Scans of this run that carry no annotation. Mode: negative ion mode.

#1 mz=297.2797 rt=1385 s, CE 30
- HIGH: 121.030, 297.282
- MID: 61.989

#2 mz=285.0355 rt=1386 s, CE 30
- HIGH: 121.029
- MID: 59.014, 203.032
- LOW: 52.034, 141.016, 172.894, 225.980

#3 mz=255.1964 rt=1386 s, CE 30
- HIGH: 255.233
- LOW: 255.204

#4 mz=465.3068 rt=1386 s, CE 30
- HIGH: 59.014
- MID: 61.988, 356.738, 405.288

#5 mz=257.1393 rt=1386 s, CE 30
- HIGH: 102.102, 130.127, 203.974, 257.136

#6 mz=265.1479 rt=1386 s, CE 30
- HIGH: 121.029
- MID: 85.772, 98.140, 98.482, 136.772, 169.899, 254.372, 265.148

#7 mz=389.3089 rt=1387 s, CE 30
- HIGH: 59.014

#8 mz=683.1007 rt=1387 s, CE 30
- HIGH: 135.777, 317.191, 359.437

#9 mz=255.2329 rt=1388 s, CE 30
- HIGH: 255.233
- LOW: 255.162, 255.204, 255.287, 255.304

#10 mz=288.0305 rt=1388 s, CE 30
- HIGH: 59.014
- MID: 203.973, 227.973
- LOW: 185.963, 228.981

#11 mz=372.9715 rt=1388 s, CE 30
- HIGH: 61.988
- MID: 59.014, 127.002, 141.017, 143.992, 149.812, 362.830

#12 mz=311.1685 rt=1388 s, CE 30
- HIGH: 223.207, 311.169
- MID: 61.988, 83.025, 267.197

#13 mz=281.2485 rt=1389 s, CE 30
- HIGH: 281.249
- LOW: 116.972

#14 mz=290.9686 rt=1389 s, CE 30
- HIGH: 61.988
- MID: 59.014
- LOW: 81.041

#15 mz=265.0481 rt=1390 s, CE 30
- HIGH: 121.029
- MID: 91.999, 122.838, 183.950

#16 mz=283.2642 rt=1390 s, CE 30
- HIGH: 283.264
- LOW: 283.330, 283.346

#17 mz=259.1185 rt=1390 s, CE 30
- HIGH: 121.030, 259.120
- MID: 87.009, 88.233, 138.677

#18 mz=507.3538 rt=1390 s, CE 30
- HIGH: 59.014
- MID: 171.963, 185.830, 447.337

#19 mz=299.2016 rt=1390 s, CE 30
- HIGH: 59.014, 217.003, 299.201
- MID: 287.814

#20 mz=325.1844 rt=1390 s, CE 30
- HIGH: 325.183
- MID: 61.988, 94.130, 200.887, 208.907

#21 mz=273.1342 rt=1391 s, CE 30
- HIGH: 51.928, 57.950, 59.014, 105.977, 273.136

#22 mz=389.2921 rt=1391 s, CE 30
- HIGH: 59.014

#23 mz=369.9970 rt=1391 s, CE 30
- HIGH: 59.014, 61.989, 99.009, 141.017
- MID: 287.994

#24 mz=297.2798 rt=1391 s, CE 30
- HIGH: 121.030, 297.283
- MID: 95.928

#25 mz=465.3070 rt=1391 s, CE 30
- HIGH: 59.014, 405.286
- MID: 65.488, 66.385, 104.916, 145.222, 161.511

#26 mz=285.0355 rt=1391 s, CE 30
- HIGH: 121.029
- MID: 59.014, 203.033
- LOW: 117.920, 169.803

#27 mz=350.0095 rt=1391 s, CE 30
- HIGH: 59.014, 121.029
- MID: 89.187, 180.558

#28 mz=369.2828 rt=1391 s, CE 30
- HIGH: 59.014, 61.988, 369.284
- MID: 99.009, 128.127, 141.016, 146.967, 161.095, 187.781, 287.994, 325.284

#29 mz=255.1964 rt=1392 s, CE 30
- HIGH: 255.233
- LOW: 255.163, 255.204

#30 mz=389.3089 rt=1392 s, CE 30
- HIGH: 59.014

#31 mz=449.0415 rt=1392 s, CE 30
- HIGH: 121.030, 203.032
- MID: 141.017, 231.872, 275.922

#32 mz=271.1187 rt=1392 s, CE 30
- HIGH: 53.792, 54.764, 63.620, 70.392, 139.156, 212.590, 271.116

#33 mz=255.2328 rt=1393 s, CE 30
- HIGH: 255.233
- LOW: 255.162, 255.204, 255.287, 255.303

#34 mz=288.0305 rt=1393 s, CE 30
- HIGH: 59.014
- MID: 203.973, 227.973
- LOW: 185.963

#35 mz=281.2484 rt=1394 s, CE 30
- HIGH: 281.249
- LOW: 116.972

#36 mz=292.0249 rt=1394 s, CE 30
- HIGH: 59.014, 61.988, 248.203
- MID: 180.115, 193.160

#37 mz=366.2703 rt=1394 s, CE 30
- HIGH: 119.947, 121.030, 203.033, 284.268
- MID: 302.890, 366.270

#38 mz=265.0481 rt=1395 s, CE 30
- HIGH: 121.029
- LOW: 158.131, 186.398

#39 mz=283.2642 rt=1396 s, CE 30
- HIGH: 283.264
- LOW: 283.183, 283.199, 283.328, 283.347

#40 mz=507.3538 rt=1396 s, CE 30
- HIGH: 59.014
- MID: 66.645, 77.937, 86.268, 131.333, 158.648, 178.988, 347.512

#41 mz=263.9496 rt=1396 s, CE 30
- HIGH: 57.152, 62.639, 80.073, 82.502, 85.820, 113.675, 130.882, 230.388

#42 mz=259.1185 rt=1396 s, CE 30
- HIGH: 121.030, 259.120
- MID: 57.870, 67.246, 75.736, 87.009, 141.372

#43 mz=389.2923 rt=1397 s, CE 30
- HIGH: 59.014

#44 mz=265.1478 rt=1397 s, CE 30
- HIGH: 121.029
- MID: 53.148, 110.231, 265.150
- LOW: 56.211, 94.345, 176.179, 184.605

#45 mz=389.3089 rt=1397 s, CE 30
- HIGH: 59.014

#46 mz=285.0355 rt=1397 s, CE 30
- HIGH: 121.029
- MID: 59.014, 203.033
- LOW: 96.038, 141.017

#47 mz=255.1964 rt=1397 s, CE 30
- HIGH: 255.233
- LOW: 255.204

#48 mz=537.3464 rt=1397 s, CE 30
- HIGH: 59.014, 84.671, 100.716, 152.263, 179.690, 477.322

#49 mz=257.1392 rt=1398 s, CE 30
- HIGH: 68.905

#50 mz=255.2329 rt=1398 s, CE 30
- HIGH: 255.233
- LOW: 255.162, 255.204, 255.287, 255.304

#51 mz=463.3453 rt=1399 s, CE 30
- HIGH: 283.264
- MID: 59.014, 165.540
- LOW: 54.976, 62.188, 76.791

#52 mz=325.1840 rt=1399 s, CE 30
- HIGH: 325.183
- MID: 83.106, 264.181

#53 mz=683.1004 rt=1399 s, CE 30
- HIGH: 105.513, 176.965, 196.883, 197.388

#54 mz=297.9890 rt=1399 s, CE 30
- HIGH: 61.988, 121.030, 197.886
- MID: 69.067

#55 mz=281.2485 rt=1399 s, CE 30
- HIGH: 281.249
- LOW: 116.972

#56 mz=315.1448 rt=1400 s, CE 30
- HIGH: 59.014, 61.988, 75.078, 79.884, 219.110

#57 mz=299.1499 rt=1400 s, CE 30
- HIGH: 59.014, 217.003
- MID: 148.921, 299.153

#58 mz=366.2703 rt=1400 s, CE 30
- HIGH: 119.947, 121.030, 203.033, 284.268
- MID: 117.857, 180.173, 188.841, 366.268

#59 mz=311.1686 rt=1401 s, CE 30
- HIGH: 223.208, 311.168
- MID: 61.988, 83.025, 96.936, 144.026, 146.968, 162.154, 235.974, 267.197

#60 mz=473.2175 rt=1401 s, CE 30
- HIGH: 59.014
- MID: 52.096, 109.409, 130.801, 131.940, 312.492

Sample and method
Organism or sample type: Caenorhabditis elegans
MS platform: Thermo Orbitrap ID-X Tribrid
Study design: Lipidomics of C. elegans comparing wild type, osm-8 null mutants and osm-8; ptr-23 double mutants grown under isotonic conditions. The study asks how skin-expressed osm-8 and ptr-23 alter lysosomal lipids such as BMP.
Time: day 1 adult
Medium: NGM plates with OP50, 51 mM NaCl
Genotype: osm-8(dr170) mutant
Method: negative mode lipidomics, C18
Material: whole worms (day 1 adults)
Title: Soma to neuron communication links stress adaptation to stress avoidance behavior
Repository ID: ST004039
